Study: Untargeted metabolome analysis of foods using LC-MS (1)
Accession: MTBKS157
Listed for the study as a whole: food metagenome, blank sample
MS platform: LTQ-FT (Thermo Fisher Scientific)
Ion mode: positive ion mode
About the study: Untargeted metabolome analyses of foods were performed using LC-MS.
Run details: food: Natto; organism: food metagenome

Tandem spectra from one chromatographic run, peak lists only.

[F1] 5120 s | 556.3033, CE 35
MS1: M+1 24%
M/Z = 538.436 220.001 537.626 337.270
relative abundance = 100 24 7 3

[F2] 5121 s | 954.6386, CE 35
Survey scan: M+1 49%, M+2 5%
M/Z = 936.466 742.758 833.372 799.451 937.729 892.871 383.459 905.436 923.091 331.987 730.509 910.355 788.924 883.964 563.504 720.817 840.998 827.465 874.604 454.447 893.775 775.694 580.504 674.825 676.237 736.282 351.218 605.933 801.863 381.085 629.776 400.103 651.402 683.565 496.204 428.275
relative abundance = 100 55 52 52 51 50 48 46 46 45 44 42 39 35 33 31 27 26 26 24 23 22 22 21 21 19 19 16 14 14 14 12 12 11 10 9

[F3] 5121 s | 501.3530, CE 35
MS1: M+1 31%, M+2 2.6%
M/Z = 370.177 483.410 482.370 342.221
relative abundance = 100 6 4 4

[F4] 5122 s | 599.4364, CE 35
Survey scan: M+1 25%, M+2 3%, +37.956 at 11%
M/Z = 413.303 412.216 427.105 429.271 384.370 582.289 378.232 529.044 416.393 403.240 517.863 499.858 215.258 583.512 556.122 199.209 516.118 532.202
relative abundance = 100 38 32 13 13 8 7 7 5 5 5 4 4 4 4 3 3 3

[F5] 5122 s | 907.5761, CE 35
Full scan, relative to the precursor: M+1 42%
M/Z = 455.087 454.107 456.279 891.114 438.281 828.988 809.435 787.614 745.868 313.177 605.410 794.290 549.580 865.137 553.646 499.325 436.988 844.717 892.503 436.170 724.310 835.396 848.050 694.830 517.433
relative abundance = 100 81 68 36 28 21 20 20 20 18 17 16 15 15 11 11 9 9 8 8 8 7 6 6 4

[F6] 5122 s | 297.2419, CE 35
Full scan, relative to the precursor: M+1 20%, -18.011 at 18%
M/Z = 280.203 262.312 195.948 179.906 223.193 279.195
relative abundance = 100 17 4 4 3 3

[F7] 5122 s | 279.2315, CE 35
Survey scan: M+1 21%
M/Z = 261.274 243.307 223.141 179.074 123.135 137.134 205.012 209.154 195.127 187.080 108.992 177.194 237.137 95.111 191.192 151.052 167.065 161.161 221.161 182.923 201.034 173.161 230.912 132.138 132.995 166.141 233.272 203.219 121.092
relative abundance = 100 40 23 15 15 12 11 11 11 11 10 8 7 7 6 6 6 5 5 4 4 4 4 4 4 4 3 3 3

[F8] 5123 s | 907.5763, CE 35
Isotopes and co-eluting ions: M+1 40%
M/Z = 456.288 454.266 455.180 843.484 313.278 900.040 438.329 796.412 872.432 879.643 392.756 437.143 778.955 393.697 592.688 619.158 686.555 855.965 892.098 873.525 802.223 889.475 705.567 719.396 449.268 821.633 615.408 827.221
relative abundance = 100 63 58 25 21 12 11 10 10 9 9 7 7 7 6 6 5 5 5 5 5 5 5 4 4 4 3 3

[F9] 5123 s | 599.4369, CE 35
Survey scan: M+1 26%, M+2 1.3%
M/Z = 413.356 412.282 427.176 582.455 429.122 537.775 508.340 486.020 245.032 426.249 514.585 366.408 339.417 341.160 583.274 556.964 313.211 581.536 427.794 554.080 534.619 541.513 591.862 384.151 468.964 370.288 443.544 279.852 298.932 399.442 529.202 509.183
relative abundance = 100 73 31 17 15 13 11 11 10 6 6 6 6 6 6 5 5 5 5 4 4 4 4 4 4 4 3 3 3 3 3 3

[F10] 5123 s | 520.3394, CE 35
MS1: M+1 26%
M/Z = 502.445 184.026
relative abundance = 100 82

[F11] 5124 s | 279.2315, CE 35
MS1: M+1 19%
M/Z = 261.177 243.227 223.209 209.137 137.032 123.048 187.110 151.098 109.027 204.941 195.140 120.022 165.021 94.896 179.093 163.063 219.206 181.061 191.174 237.167 182.957 173.142 177.005 149.040 147.098 233.156 221.152 167.030 161.115 159.024 196.975 235.036 133.125 111.021 80.905 154.963
relative abundance = 100 58 29 25 21 19 15 14 13 13 12 11 10 10 10 10 9 9 8 7 7 7 7 7 6 6 6 5 5 5 5 5 4 4 4 3

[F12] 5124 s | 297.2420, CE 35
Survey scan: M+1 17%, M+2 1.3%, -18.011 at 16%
M/Z = 280.199 262.208 244.194 279.348 224.223 228.221
relative abundance = 100 16 12 8 4 3

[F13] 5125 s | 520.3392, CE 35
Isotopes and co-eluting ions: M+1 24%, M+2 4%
M/Z = 502.419 184.092
relative abundance = 100 73

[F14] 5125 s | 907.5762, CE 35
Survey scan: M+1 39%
M/Z = 455.447 454.342 436.312 456.303 825.856 891.587 822.624 314.271 394.274 846.563 885.031 649.435 437.199 849.640 438.173 393.236
relative abundance = 100 82 38 34 24 23 14 13 11 11 10 9 8 8 7 3

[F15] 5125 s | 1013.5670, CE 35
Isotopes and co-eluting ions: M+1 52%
M/Z = 964.318 805.673 765.402 860.965 693.062
relative abundance = 100 60 22 20 15

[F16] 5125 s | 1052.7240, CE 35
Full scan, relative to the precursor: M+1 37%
M/Z = 788.456 1034.404 357.363 999.820 1025.025 1018.489 1035.746 1014.899 1023.927 814.489 675.640 678.618 1016.980 1035.122 577.912 1012.565 523.630 435.418 648.732 426.467 973.408 1004.206
relative abundance = 100 99 94 61 60 56 39 38 37 34 33 30 29 27 26 26 20 17 16 15 14 14

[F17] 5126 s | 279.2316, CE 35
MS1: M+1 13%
M/Z = 261.259 243.307 223.220 209.169 123.057 179.087 109.009 187.159 205.092 165.087 181.036 136.992 94.908 120.059 151.105 237.195 147.117 195.069 161.077 173.059 149.047 177.093 135.107 219.271 121.027 233.037 183.125 167.078 163.099 145.036 80.968 133.100 196.964 110.864
relative abundance = 100 38 22 18 15 15 13 13 12 12 11 11 10 10 10 10 9 9 8 7 7 7 5 5 5 5 4 4 4 4 4 4 4 3

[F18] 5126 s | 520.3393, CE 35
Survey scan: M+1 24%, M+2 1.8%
M/Z = 502.479 184.046
relative abundance = 100 70

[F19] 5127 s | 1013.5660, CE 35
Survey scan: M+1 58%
M/Z = 991.757 841.566 917.114 734.551 773.924 492.836 955.023 776.169 748.476 406.123 995.556 976.722 559.273
relative abundance = 100 94 87 65 58 40 35 33 27 17 15 15 11

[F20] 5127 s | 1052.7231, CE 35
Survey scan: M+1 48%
M/Z = 886.358 1020.987 991.094 412.259 701.258 1034.570 747.487 429.392 506.339 905.005 455.244 835.096 923.059 599.163 639.341 758.178 964.761 969.496 751.334 588.529 920.867 897.223 1030.228
relative abundance = 100 72 60 52 51 48 42 38 37 32 32 30 29 27 26 24 23 20 19 19 17 16 12

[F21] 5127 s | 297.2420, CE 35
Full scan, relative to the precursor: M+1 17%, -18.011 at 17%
M/Z = 280.264 262.332 279.250 244.177 228.035
relative abundance = 100 15 14 12 3

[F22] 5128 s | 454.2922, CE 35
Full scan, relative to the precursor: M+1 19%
M/Z = 436.195 313.412 393.279
relative abundance = 100 47 3

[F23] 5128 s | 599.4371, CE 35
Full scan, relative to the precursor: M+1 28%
M/Z = 412.227 426.205 384.324
relative abundance = 100 29 8

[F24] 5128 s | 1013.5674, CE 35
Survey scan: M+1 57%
M/Z = 780.058 689.787 994.703 995.867 890.305 854.420 781.245 956.534 804.705 892.292 653.732
relative abundance = 100 60 52 39 28 27 22 11 8 8 7

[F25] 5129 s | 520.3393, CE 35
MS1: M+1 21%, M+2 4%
M/Z = 503.504 183.972 502.451 185.013
relative abundance = 100 94 77 10

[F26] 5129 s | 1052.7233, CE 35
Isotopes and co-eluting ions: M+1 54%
M/Z = 513.265 964.650 675.464 890.487 986.892 552.077 834.495 857.544 988.579
relative abundance = 100 79 60 54 53 38 29 29 26

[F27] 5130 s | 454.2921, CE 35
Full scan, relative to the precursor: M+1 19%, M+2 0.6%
M/Z = 436.193 313.338 393.228
relative abundance = 100 40 4

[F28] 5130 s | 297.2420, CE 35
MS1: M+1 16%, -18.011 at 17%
M/Z = 279.259 261.221 243.241 227.048 209.109 223.175 179.081
relative abundance = 100 17 11 5 4 3 3

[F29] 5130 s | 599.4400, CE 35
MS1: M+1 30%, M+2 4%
M/Z = 412.256 426.278 429.456 384.147 398.422 581.802
relative abundance = 100 24 7 6 3 3

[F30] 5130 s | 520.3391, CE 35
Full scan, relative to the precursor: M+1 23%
M/Z = 502.461 184.036 503.480 185.079
relative abundance = 100 81 53 7

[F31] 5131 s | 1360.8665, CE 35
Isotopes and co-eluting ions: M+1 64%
M/Z = 1192.517 1316.014 1147.457 495.762 846.711
relative abundance = 100 56 15 11 11

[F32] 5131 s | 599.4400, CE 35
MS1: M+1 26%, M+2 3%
M/Z = 412.286 426.226 384.300 429.230 262.191
relative abundance = 100 25 10 8 6

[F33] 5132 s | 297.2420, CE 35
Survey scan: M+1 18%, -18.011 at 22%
M/Z = 279.201 261.247 243.273 223.203 164.977 197.103
relative abundance = 100 15 9 5 3 3

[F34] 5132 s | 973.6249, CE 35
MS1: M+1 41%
M/Z = 931.547 955.448 701.573 916.630 825.727 929.400 898.909 814.863 413.111 643.730 729.522 912.143 699.189 598.571 763.970 879.682 894.634 954.611 629.221 938.000 574.305 804.801 328.016 721.581 599.995 943.698 914.774 860.512 953.182 853.473
relative abundance = 100 75 61 52 41 40 38 36 34 33 28 27 24 23 23 21 21 19 17 17 17 16 15 14 14 11 11 9 9 7

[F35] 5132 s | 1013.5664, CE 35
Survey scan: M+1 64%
M/Z = 789.685 920.515 970.767 846.731 996.833 996.097 414.742 700.484 507.308 451.361 911.818 895.643 825.661
relative abundance = 100 67 62 62 33 32 32 28 25 23 20 17 16

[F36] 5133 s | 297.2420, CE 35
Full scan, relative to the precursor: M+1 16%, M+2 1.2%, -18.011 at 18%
M/Z = 279.259 261.247 243.239 227.051 209.199 223.215
relative abundance = 100 19 8 5 3 3

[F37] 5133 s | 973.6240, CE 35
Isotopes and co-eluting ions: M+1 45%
M/Z = 961.251 491.537 449.705 894.491 856.096 954.697 762.547 709.449
relative abundance = 100 87 76 72 62 60 59 57

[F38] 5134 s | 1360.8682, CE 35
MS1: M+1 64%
M/Z = 1215.258 919.201 369.017 1194.766 1227.760 849.646 1016.991
relative abundance = 100 74 60 41 40 29 25

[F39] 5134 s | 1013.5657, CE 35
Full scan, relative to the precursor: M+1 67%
M/Z = 996.466 891.425 652.410 828.750 689.375 822.217 602.857 995.699 882.467 833.532 644.643 812.275 629.116 655.400 366.357 472.497 860.181 953.373 810.495 497.544 702.611 969.949 890.682 968.554
relative abundance = 100 75 68 62 52 39 38 37 31 30 29 29 28 28 27 25 25 22 18 14 13 12 12 10

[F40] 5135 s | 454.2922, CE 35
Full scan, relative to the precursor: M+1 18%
M/Z = 436.228 313.306 437.175 314.361 393.167
relative abundance = 100 44 33 13 4
